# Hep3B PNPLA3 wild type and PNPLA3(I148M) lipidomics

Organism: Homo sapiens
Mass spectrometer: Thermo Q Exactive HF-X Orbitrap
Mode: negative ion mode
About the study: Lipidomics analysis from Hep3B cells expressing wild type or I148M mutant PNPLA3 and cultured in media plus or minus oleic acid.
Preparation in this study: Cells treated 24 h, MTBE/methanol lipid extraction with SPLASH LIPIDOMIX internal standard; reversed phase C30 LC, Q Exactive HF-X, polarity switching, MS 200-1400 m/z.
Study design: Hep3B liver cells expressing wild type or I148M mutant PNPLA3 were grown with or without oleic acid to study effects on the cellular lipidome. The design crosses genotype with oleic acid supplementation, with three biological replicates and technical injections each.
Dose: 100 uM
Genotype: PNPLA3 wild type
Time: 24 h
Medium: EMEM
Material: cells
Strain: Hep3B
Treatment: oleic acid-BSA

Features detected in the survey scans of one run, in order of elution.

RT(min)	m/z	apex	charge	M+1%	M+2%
13.52	611.4895	4.1e4	-	-	-
13.54	704.5236	3.2e5	1	43	9
13.54	860.5610	1.5e5	-	-	-
13.54	894.6242	5.3e4	-	-	-
13.57	674.5133	1.3e5	1	41	-
13.58	877.5821	9.1e4	-	-	-
13.60	1066.6717	3.6e5	1	59	25
13.60	1251.7937	9.0e4	1	83	-
13.60	687.5214	8.4e4	1	44	-
13.61	840.6137	7.8e4	-	-	-
13.61	636.5192	6.9e4	-	-	-
13.61	610.5410	5.8e4	-	-	-
13.63	841.6468	2.1e5	1	59	19
13.63	824.5421	2.0e5	1	48	-
13.63	862.5570	1.4e5	1	46	-
13.63	866.5161	1.0e5	-	-	-
13.63	1543.1500	7.3e4	-	-	-
13.63	928.5335	6.0e4	-	-	-
13.64	568.5310	3.6e5	1	39	15
13.64	860.5434	2.5e5	1	51	-
13.64	912.5958	1.4e5	1	72	-
13.64	874.6090	1.3e5	1	51	-
13.64	892.5308	8.1e4	-	-	-
13.64	852.5163	6.6e4	1	76	-
13.64	941.6111	5.7e4	-	-	-
13.64	1554.1454	4.6e4	1	122	-
13.64	845.6581	3.9e4	-	-	-
13.64	835.5788	3.9e4	-	-	-
13.66	798.5271	3.4e5	1	39	-
13.66	966.5010	9.0e4	-	-	-
13.66	1538.1165	6.9e4	1	92	75
13.66	1500.0995	4.5e4	-	-	-
13.66	860.4969	4.1e4	1	67	-
13.66	285.9085	4.0e4	-	-	-
13.67	904.5304	2.8e5	1	52	19
13.67	898.5147	1.6e5	1	53	-
13.67	972.5183	1.1e5	1	53	-
13.67	774.8037	8.0e4	-	-	-
13.67	762.3827	7.8e4	-	-	-
13.67	1542.1482	7.6e4	-	-	-
13.67	1244.7519	6.9e4	1	101	-
13.67	948.5496	6.5e4	1	61	-
13.67	784.5860	5.5e4	-	-	-
13.67	922.5145	5.4e4	-	-	-
13.67	980.5822	4.8e4	-	-	-
13.67	1544.1543	4.5e4	-	-	-
13.67	1022.5532	4.3e4	-	-	-
13.67	950.5241	4.2e4	-	-	-
13.69	1034.4875	5.5e4	-	-	-
13.69	1130.7587	5.0e4	-	-	-
13.69	1004.6904	4.3e4	-	-	-
13.69	294.9820	4.3e4	-	-	-
13.69	920.5041	4.3e4	-	-	-
13.69	1568.1620	4.3e4	-	-	-
13.69	1040.5052	3.8e4	-	-	-
13.72	950.6089	6.4e4	1	68	-
13.73	884.6300	1.5e5	-	-	-
13.73	955.5684	5.5e4	1	35	-
13.73	894.6233	4.5e4	-	-	-
13.75	866.5880	1.4e5	-	-	-
13.75	637.5048	8.2e4	-	-	-
13.75	808.5775	6.6e4	-	-	-
13.75	713.5373	5.3e4	-	-	-
13.76	988.6946	4.0e4	1	63	-
13.76	312.1720	3.9e4	-	-	-
13.78	681.5119	9.4e4	1	49	-
13.78	903.5992	9.3e4	1	49	-
13.78	888.5806	8.7e4	-	-	-
13.78	749.4998	6.5e4	-	-	-
13.78	992.5815	5.7e4	-	-	-
13.79	1261.8147	1.8e5	1	83	35
13.79	1367.8395	1.8e5	1	74	31
13.79	954.5676	9.5e4	-	-	-
13.79	214.4368	5.3e4	-	-	-
13.81	838.5970	2.1e5	-	-	-
13.81	1040.6560	5.8e4	1	42	-
13.81	886.5210	4.1e4	-	-	-
13.82	1180.7576	1.4e5	1	73	28
13.84	891.6809	1.2e5	1	44	-
13.84	818.5358	7.5e4	1	72	-
13.84	818.5242	7.4e4	1	58	-
13.84	962.6782	6.4e4	1	58	-
13.84	280.9829	5.2e4	-	-	-
13.84	1133.7025	4.1e4	-	-	-
13.85	839.5997	1.1e5	-	-	-
13.85	1399.8672	1.0e5	1	56	37
13.85	916.5298	4.6e4	-	-	-
13.85	956.6124	4.1e4	-	-	-
13.87	1014.7105	2.0e5	1	64	22
13.87	848.5427	1.5e5	1	57	-
13.87	594.5467	1.2e5	1	57	-
13.87	865.6178	9.4e4	-	-	-
13.87	662.5344	5.3e4	1	44	-
13.88	840.5744	2.5e5	1	56	-
13.88	867.5928	8.9e4	-	-	-
13.88	1317.2934	3.7e4	-	-	-
13.90	564.5357	2.5e5	1	32	-
13.90	600.5128	2.1e5	1	51	40
13.90	627.5318	1.9e5	1	38	-
13.90	1218.7327	6.6e4	1	53	-
13.90	1248.3095	3.8e4	1	96	87
13.91	636.5579	1.1e5	1	42	-
13.91	724.5191	4.8e4	1	46	-
13.93	864.6130	1.9e5	-	-	-
13.93	868.6066	1.7e5	1	60	-
13.93	783.5730	1.5e5	-	-	-
13.93	673.4814	1.1e5	-	-	-
13.93	704.5458	9.3e4	1	47	-
13.93	888.6779	6.4e4	1	49	-
13.94	446.9055	4.4e4	-	-	-
13.96	232.9863	8.1e4	-	-	-
13.96	1277.8102	7.8e4	1	60	-
13.96	1212.7839	6.1e4	1	68	-
13.96	202.9284	4.3e4	-	-	-
13.98	707.5282	6.4e4	1	57	-
13.98	378.9183	6.3e4	-	-	-
13.98	486.9965	4.4e4	-	-	-
13.99	384.9352	1.5e5	-	-	-
13.99	228.9054	1.2e5	-	-	-
13.99	870.6214	9.9e4	-	-	-
13.99	203.0597	7.0e4	-	-	-
13.99	775.5153	5.0e4	-	-	-
13.99	741.5438	4.2e4	-	-	-
13.99	294.9520	4.1e4	-	-	-
14.01	236.9298	6.5e4	-	-	-
14.01	1341.8253	5.9e4	1	75	48
14.02	1235.7989	2.2e5	1	67	28
14.02	222.8778	7.2e4	-	-	-
14.04	271.0159	1.5e5	-	-	-
14.04	310.9309	9.5e4	-	-	-
14.04	212.9104	8.4e4	-	-	-
14.04	204.9399	4.9e4	-	-	-
14.04	715.5285	4.2e4	-	-	-
14.05	821.5908	3.7e5	1	27	-
14.05	868.6527	1.1e5	1	56	-
14.05	300.0964	1.0e5	-	-	-
14.05	220.8771	6.2e4	-	-	-
14.05	212.9644	3.9e4	-	-	-
14.05	314.1121	3.9e4	-	-	-
14.07	862.6083	2.8e5	1	51	-
14.07	329.0325	1.7e5	-	-	-
14.07	904.6193	1.2e5	1	46	-
14.07	763.6045	8.6e4	-	-	-
14.07	316.9477	8.3e4	-	-	-
14.07	718.5397	8.3e4	-	-	-
14.07	264.9343	7.9e4	-	-	-
14.07	1159.7190	6.4e4	1	65	-
14.07	219.8781	6.0e4	-	-	-
14.08	299.9189	1.3e5	-	-	-
14.08	988.6941	1.0e5	1	65	-
14.08	858.5793	5.9e4	-	-	-
14.10	719.5859	6.3e4	1	59	42
14.10	998.5323	5.5e4	-	-	-
14.10	275.0763	3.8e4	-	-	-
14.11	730.5648	1.9e5	1	46	-
14.11	685.5893	1.6e5	1	46	-
14.11	930.5465	1.3e5	1	59	-
14.11	753.5772	1.2e5	1	54	-
14.11	233.9302	7.7e4	-	-	-
14.11	714.5441	6.2e4	-	-	-
14.11	239.0922	5.3e4	-	-	-
14.11	980.5616	4.7e4	-	-	-
14.13	662.5732	2.5e5	1	46	-
14.13	816.6121	1.9e5	-	-	-
14.13	859.5830	1.4e5	-	-	-
14.13	924.5287	7.6e4	1	43	-
14.13	752.5611	6.0e4	-	-	-
14.13	242.9944	4.5e4	-	-	-
14.13	1044.8567	4.4e4	-	-	-
14.13	992.5160	4.1e4	-	-	-
14.13	215.1285	3.8e4	-	-	-
14.14	917.6131	1.3e5	1	57	-
14.14	912.5725	1.2e5	1	61	30
14.14	972.5176	1.1e5	-	-	-
14.14	241.9959	7.5e4	-	-	-
14.14	772.5715	6.1e4	-	-	-
14.14	1066.6719	4.8e4	-	-	-
14.14	950.5229	4.0e4	-	-	-
14.16	898.5141	1.7e5	1	52	-
14.16	966.4995	8.2e4	1	64	-
14.16	207.0882	6.0e4	-	-	-
14.16	853.5263	5.9e4	-	-	-
14.16	629.4433	5.5e4	1	61	-
14.16	852.5172	5.0e4	-	-	-
14.16	288.9365	5.0e4	-	-	-
14.16	1034.4868	4.8e4	-	-	-
14.16	762.3825	4.6e4	-	-	-
14.16	645.1505	4.4e4	-	-	-
14.16	1008.9008	4.3e4	-	-	-
14.16	774.8037	4.3e4	-	-	-
14.17	904.5307	2.8e5	1	53	-
14.17	484.9998	1.0e5	-	-	-
14.17	860.5908	8.1e4	-	-	-
14.17	407.1686	7.1e4	-	-	-
14.17	882.5438	6.9e4	1	69	-
14.17	768.1756	5.7e4	-	-	-
14.17	1040.5050	5.6e4	-	-	-
14.17	657.4748	5.2e4	-	-	-
14.17	1075.8836	4.6e4	1	92	-
14.17	1102.4737	4.1e4	-	-	-
